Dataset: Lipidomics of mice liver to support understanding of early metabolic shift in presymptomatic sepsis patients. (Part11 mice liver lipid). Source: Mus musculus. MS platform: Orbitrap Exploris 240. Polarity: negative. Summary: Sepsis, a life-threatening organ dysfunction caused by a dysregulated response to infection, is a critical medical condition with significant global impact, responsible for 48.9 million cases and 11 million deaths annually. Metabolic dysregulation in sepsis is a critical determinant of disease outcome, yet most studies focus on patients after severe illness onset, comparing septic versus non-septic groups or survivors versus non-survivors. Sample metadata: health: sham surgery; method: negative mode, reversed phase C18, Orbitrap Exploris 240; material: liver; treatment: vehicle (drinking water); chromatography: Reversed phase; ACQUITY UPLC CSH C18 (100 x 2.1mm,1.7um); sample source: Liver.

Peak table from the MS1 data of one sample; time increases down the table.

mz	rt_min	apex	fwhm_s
1152.026	13.41	2.2e5	3
1011.140	13.41	1.9e5	11
1249.196	13.41	1.6e5	7
1239.166	13.42	4.1e5	20
941.205	13.42	2.6e5	3
1023.219	13.42	2.5e5	3
746.137	13.42	1.6e5	3
343.995	13.42	1.6e5	15
1162.141	13.42	1.6e5	5
1020.223	13.43	6.6e5	3
1235.167	13.43	3.7e5	8
943.203	13.43	2.8e5	3
1068.204	13.43	2.5e5	3
232.915	13.43	2.4e5	20
688.588	13.43	2.4e5	3
995.259	13.44	4.8e5	3
226.966	13.44	1.5e5	4
1018.198	13.45	2.8e5	8
1033.184	13.48	1.5e6	4
1102.087	13.48	1.5e6	4
1151.189	13.48	1.4e6	12
1100.089	13.48	1.2e6	3
896.154	13.48	1.1e6	3
1092.058	13.48	8.3e5	4
1186.176	13.48	8.0e5	3
1090.059	13.48	5.5e5	4
1110.116	13.48	4.4e5	3
1125.177	13.48	4.1e5	8
1216.148	13.48	4.0e5	5
446.906	13.48	3.3e5	10
1184.201	13.48	2.5e5	5
1055.166	13.48	2.5e5	5
249.978	13.48	2.1e5	20
650.573	13.48	2.1e5	5
1053.166	13.48	2.0e5	5
1304.208	13.48	1.9e5	5
1154.187	13.49	1.4e6	12
1037.195	13.49	9.9e5	4
1156.184	13.49	6.6e5	5
1185.176	13.49	6.5e5	3
1040.195	13.49	3.9e5	3
1103.171	13.49	3.1e5	4
1132.139	13.49	2.8e5	10
1218.138	13.49	2.3e5	4
436.877	13.49	1.6e5	7
1100.185	13.50	5.1e5	8
221.025	13.50	4.2e5	10
514.893	13.50	2.4e5	18
294.885	13.52	2.0e5	20
235.926	13.52	1.9e5	16
1042.192	13.52	1.6e5	6
964.211	13.53	8.2e5	3
747.136	13.53	3.2e5	4
521.083	13.53	2.8e5	3
1382.216	13.53	2.3e5	7
582.880	13.53	2.1e5	14
833.188	13.54	8.9e5	4
819.176	13.54	7.2e5	3
1278.100	13.54	5.4e5	3
639.128	13.54	4.7e5	3
1265.229	13.54	4.4e5	5
461.115	13.54	2.4e5	3
310.931	13.55	5.3e5	38
1269.227	13.55	2.5e5	3
849.109	13.55	2.0e5	3
1428.116	13.55	1.8e5	3
1040.206	13.56	4.2e5	3
288.936	13.56	2.0e5	3
949.164	13.57	8.4e5	3
923.150	13.57	8.1e5	3
921.150	13.58	9.7e5	3
778.575	13.58	5.5e5	3
1222.183	13.59	7.4e5	3
987.632	13.59	7.0e5	5
1061.636	13.59	5.6e5	5
1071.167	13.60	1.3e6	5
877.212	13.60	1.2e6	5
201.071	13.60	1.2e6	4
847.645	13.60	8.6e5	4
1288.271	13.60	7.8e5	5
1273.187	13.60	6.1e5	3
227.496	13.60	5.8e5	5
1285.285	13.60	4.4e5	3
849.647	13.60	3.3e5	6
878.213	13.61	1.2e6	3
993.650	13.61	7.8e5	6
1188.267	13.61	7.0e5	4
1208.265	13.61	6.8e5	5
293.827	13.61	5.9e5	3
1327.195	13.61	5.6e5	21
1132.133	13.61	5.0e5	5
937.109	13.61	5.0e5	8
1301.167	13.62	4.9e5	4
567.088	13.62	4.5e5	6
967.634	13.64	6.0e5	3
1183.197	13.64	4.1e5	3
1213.157	13.66	4.9e5	6
1009.130	13.66	4.5e5	12
1254.149	13.67	5.1e5	4
1264.178	13.67	5.0e5	4
